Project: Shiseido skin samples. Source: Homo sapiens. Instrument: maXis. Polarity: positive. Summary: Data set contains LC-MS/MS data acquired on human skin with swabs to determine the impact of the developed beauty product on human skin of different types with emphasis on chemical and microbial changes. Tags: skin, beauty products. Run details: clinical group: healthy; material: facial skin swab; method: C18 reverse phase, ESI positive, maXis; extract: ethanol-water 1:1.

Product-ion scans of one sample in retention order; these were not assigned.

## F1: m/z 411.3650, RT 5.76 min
109.1130 <19.4>
121.1007 <21.3>
133.1011 <23.2>
171.0827 <16.1>
203.1890 <18.4>
242.9458 <23.2>
279.0899 <21.0>
295.1725 <15.8>
297.2261 <23.4>
298.8503 <17.3>
305.2299 <18.0>
308.2937 <93.6>
308.3412 <22.2>
309.2881 <28.8>
310.3077 <69.5>
310.3446 <21.3>
327.1250 <15.8>
327.2086 <14.9>
353.1768 <17.3>
355.8190 <18.7>
360.1661 <24.1>
373.4275 <18.7>
374.8595 <22.2>
381.1109 <28.6>
383.3643 <18.4>
385.7841 <25.8>
386.1562 <27.4>
387.1486 <15.4>
392.8653 <18.0>
393.8561 <19.9>
396.2191 <15.1>
406.2750 <15.8>
406.8978 <48.2>
409.0299 <22.0>
409.1852 <16.6>
411.3594 <100.0>

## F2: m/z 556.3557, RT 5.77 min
81.0307 <10.2>
126.1020 <7.6>
129.0936 <15.4>
133.0891 <9.9>
141.0881 <8.1>
147.1019 <14.6>
155.0813 <7.4>
175.1464 <8.9>
186.0595 <12.2>
203.0621 <8.2>
213.1107 <9.7>
269.1487 <8.1>
301.9086 <7.5>
313.2059 <8.7>
319.1886 <10.0>
343.1918 <7.6>
355.1887 <9.8>
362.3780 <11.7>
389.3388 <8.9>
396.3315 <7.4>
398.8498 <7.4>
409.8733 <8.9>
416.3203 <8.4>
442.8072 <14.4>
457.4667 <7.6>
460.8491 <8.4>
476.8502 <9.1>
479.9064 <11.9>
480.2307 <8.7>
506.7828 <12.2>
514.4379 <7.4>
516.2106 <11.9>
533.1201 <10.7>
535.2062 <10.4>
553.8404 <9.0>
556.3494 <100.0>

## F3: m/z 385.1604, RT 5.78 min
134.9963 <2.8>
175.1092 <3.5>
223.1410 <5.1>
224.1372 <4.9>
225.1524 <7.3>
226.1557 <4.2>
241.1492 <8.0>
243.1669 <8.7>
245.1638 <3.0>
255.1306 <4.6>
259.1585 <5.0>
261.1745 <23.0>
269.1776 <4.0>
273.1350 <3.2>
279.1814 <4.3>
287.1457 <3.9>
287.1882 <39.3>
288.1898 <5.2>
299.8971 <4.0>
303.1844 <4.2>
305.2004 <17.5>
306.2056 <7.2>
314.8459 <10.7>
316.1274 <3.2>
323.2085 <3.2>
337.1778 <3.7>
349.1386 <8.4>
349.2555 <3.8>
355.1824 <3.4>
367.1442 <58.5>
368.1513 <12.0>
368.8563 <3.0>
369.8669 <3.8>
375.8693 <2.9>
376.1895 <4.3>
385.1570 <100.0>

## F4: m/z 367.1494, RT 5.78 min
159.0222 <8.3>
167.0944 <10.1>
189.0802 <9.8>
202.9512 <8.3>
208.9676 <7.2>
222.9027 <8.2>
225.1536 <16.5>
234.0748 <6.7>
241.1673 <7.5>
243.1637 <37.7>
251.1314 <8.5>
259.1586 <20.9>
261.1736 <35.4>
262.1766 <10.7>
265.2087 <7.8>
267.1612 <8.0>
269.1783 <13.5>
278.1776 <8.2>
279.1842 <16.0>
285.1741 <13.0>
287.1895 <67.1>
288.1949 <32.6>
297.1926 <7.3>
305.2000 <50.0>
306.8965 <10.1>
309.1672 <6.9>
315.9124 <9.3>
321.1877 <7.0>
323.2173 <14.0>
326.1689 <7.1>
333.1426 <6.8>
334.1758 <7.1>
349.1309 <30.2>
349.1942 <7.3>
365.2385 <8.4>
367.1463 <100.0>

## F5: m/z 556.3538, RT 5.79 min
89.0625 <10.3>
103.0781 <8.6>
117.0939 <21.0>
118.0918 <7.9>
125.0957 <7.6>
147.0777 <7.6>
147.1040 <10.3>
161.1212 <8.1>
204.9278 <10.8>
225.1087 <7.6>
225.1880 <14.0>
251.0745 <8.4>
254.0603 <8.6>
279.1256 <7.5>
290.8914 <12.4>
292.8958 <7.6>
299.8979 <7.8>
311.6991 <8.2>
322.9306 <7.9>
324.3286 <7.8>
339.2421 <11.9>
360.2193 <7.5>
365.6795 <10.5>
367.1953 <9.1>
373.8377 <9.1>
399.2099 <10.9>
407.8686 <9.2>
419.8333 <7.4>
428.8670 <8.8>
473.2509 <10.5>
494.1086 <12.2>
503.3084 <8.5>
515.3113 <9.8>
526.9243 <7.5>
553.8458 <8.6>
556.3511 <100.0>

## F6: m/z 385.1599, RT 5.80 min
110.0316 <2.2>
117.0957 <2.7>
138.0225 <2.2>
181.0855 <2.3>
213.1153 <2.1>
223.1339 <8.0>
225.1529 <9.2>
241.1482 <7.2>
243.1630 <20.0>
244.1743 <3.3>
259.1625 <6.0>
261.1737 <9.0>
269.1764 <12.8>
279.1795 <2.0>
284.9859 <2.0>
285.1731 <2.2>
287.1906 <36.6>
300.8456 <2.2>
303.1663 <2.3>
303.3680 <2.1>
305.1990 <21.4>
336.8849 <2.6>
349.1346 <10.1>
350.1355 <6.4>
366.0423 <2.4>
367.1461 <100.0>
368.1505 <12.6>
368.2457 <2.3>
369.1486 <6.6>
376.1459 <3.1>
379.0074 <2.3>
385.1595 <57.2>

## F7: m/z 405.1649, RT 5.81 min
91.0546 <15.6>
97.1012 <11.3>
175.9362 <15.7>
183.1863 <12.6>
241.1698 <15.3>
245.1402 <13.6>
249.1154 <13.0>
255.1550 <16.5>
265.1755 <10.0>
269.1767 <39.3>
270.2483 <18.0>
273.8390 <16.3>
275.1504 <16.0>
283.1463 <14.7>
301.0381 <12.3>
303.1629 <19.7>
305.2128 <14.8>
320.9652 <13.3>
321.1599 <13.3>
348.8584 <11.2>
349.1416 <9.8>
351.1252 <17.7>
352.9111 <13.0>
367.1503 <43.6>
368.0120 <10.3>
369.1487 <19.1>
370.8890 <14.5>
377.2547 <11.0>
385.1550 <81.5>
387.1483 <43.3>
388.1587 <11.5>
394.0607 <12.4>
395.7004 <10.6>
397.0078 <10.7>
401.2459 <10.6>
405.1604 <100.0>

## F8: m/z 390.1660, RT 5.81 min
123.1198 <18.5>
124.1184 <16.1>
169.1978 <19.5>
192.8827 <26.2>
210.8901 <44.9>
241.1477 <34.4>
242.1553 <15.7>
243.1607 <38.2>
246.1535 <17.8>
255.1659 <22.4>
259.1559 <57.2>
261.1747 <44.2>
265.1720 <17.6>
269.1839 <20.7>
272.8322 <18.4>
277.1743 <38.2>
279.1965 <17.4>
287.1880 <100.0>
293.9082 <17.2>
305.2029 <83.9>
306.2054 <16.2>
311.2333 <16.4>
323.2020 <18.0>
333.1590 <16.1>
343.8704 <16.4>
344.8695 <26.8>
350.1324 <23.9>
352.7905 <43.0>
367.1513 <84.1>
368.1468 <42.6>
370.1350 <27.9>
371.1362 <29.1>
377.1526 <23.5>
385.1582 <88.9>
386.1550 <28.9>
388.1522 <20.1>

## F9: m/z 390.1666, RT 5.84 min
182.9855 <14.3>
194.9097 <19.5>
225.1499 <25.0>
226.0709 <14.5>
226.2233 <16.0>
231.1214 <16.0>
242.9200 <14.3>
243.1708 <23.7>
245.1484 <15.2>
259.1605 <17.5>
260.9348 <20.8>
262.1667 <16.4>
264.1258 <14.6>
267.1638 <13.3>
270.1932 <16.2>
273.1560 <25.8>
283.1334 <14.5>
283.1829 <14.5>
287.1926 <13.9>
295.8692 <17.2>
305.1951 <48.4>
310.9023 <13.5>
314.8526 <34.5>
315.8367 <17.9>
345.1534 <16.2>
349.9054 <13.5>
367.1431 <72.5>
368.1449 <17.0>
369.0173 <21.8>
369.1972 <14.5>
370.8766 <37.8>
373.1881 <16.0>
378.0165 <14.5>
379.8764 <19.8>
385.1560 <100.0>
386.8904 <15.0>

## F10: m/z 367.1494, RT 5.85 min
127.0776 <8.2>
155.1253 <7.6>
184.9404 <11.9>
202.9408 <6.9>
223.1400 <4.9>
225.1503 <6.5>
231.0578 <7.6>
239.1342 <6.7>
241.1468 <16.4>
243.1621 <32.9>
246.0468 <6.4>
251.0065 <7.5>
259.1547 <7.7>
269.2707 <8.6>
277.0945 <9.9>
279.1849 <27.5>
285.1782 <5.2>
287.1891 <85.5>
288.2083 <7.8>
290.2004 <7.8>
290.2275 <6.5>
294.2812 <8.8>
298.1963 <6.8>
301.1947 <6.2>
302.8825 <5.1>
305.1996 <53.8>
320.1780 <10.8>
327.1738 <8.6>
330.9054 <7.0>
337.1948 <6.0>
349.1420 <7.5>
349.2479 <5.7>
352.8831 <7.7>
356.7830 <5.1>
365.2628 <6.8>
367.1443 <100.0>

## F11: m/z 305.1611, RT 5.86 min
121.1009 <5.6>
191.0544 <5.8>
212.1054 <5.6>
212.2569 <3.6>
224.8879 <4.8>
230.9340 <5.8>
233.0837 <6.1>
244.9081 <7.3>
259.1219 <7.6>
261.1802 <4.3>
271.0150 <5.4>
295.1351 <5.3>
303.1406 <4.3>
305.1579 <100.0>

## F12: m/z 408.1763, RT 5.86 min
111.0766 <24.5>
174.9665 <39.1>
185.1181 <25.4>
193.9444 <26.8>
215.9172 <32.1>
223.9260 <29.2>
233.0437 <32.6>
241.1468 <31.8>
243.1650 <51.0>
261.0732 <25.4>
261.1784 <24.2>
277.0004 <23.0>
287.1526 <34.7>
287.1852 <44.6>
288.2130 <26.5>
299.8947 <33.8>
306.8966 <33.8>
314.8387 <47.8>
322.8459 <39.6>
331.2560 <28.0>
348.9249 <23.9>
350.1465 <25.4>
352.8632 <25.7>
353.1241 <38.5>
367.1357 <49.0>
368.8715 <24.5>
370.8685 <33.5>
371.2913 <23.9>
376.0567 <32.1>
376.8553 <25.7>
385.1574 <100.0>
386.1594 <22.7>
388.8326 <28.0>
388.8961 <49.6>
389.1660 <33.8>
406.4841 <26.2>
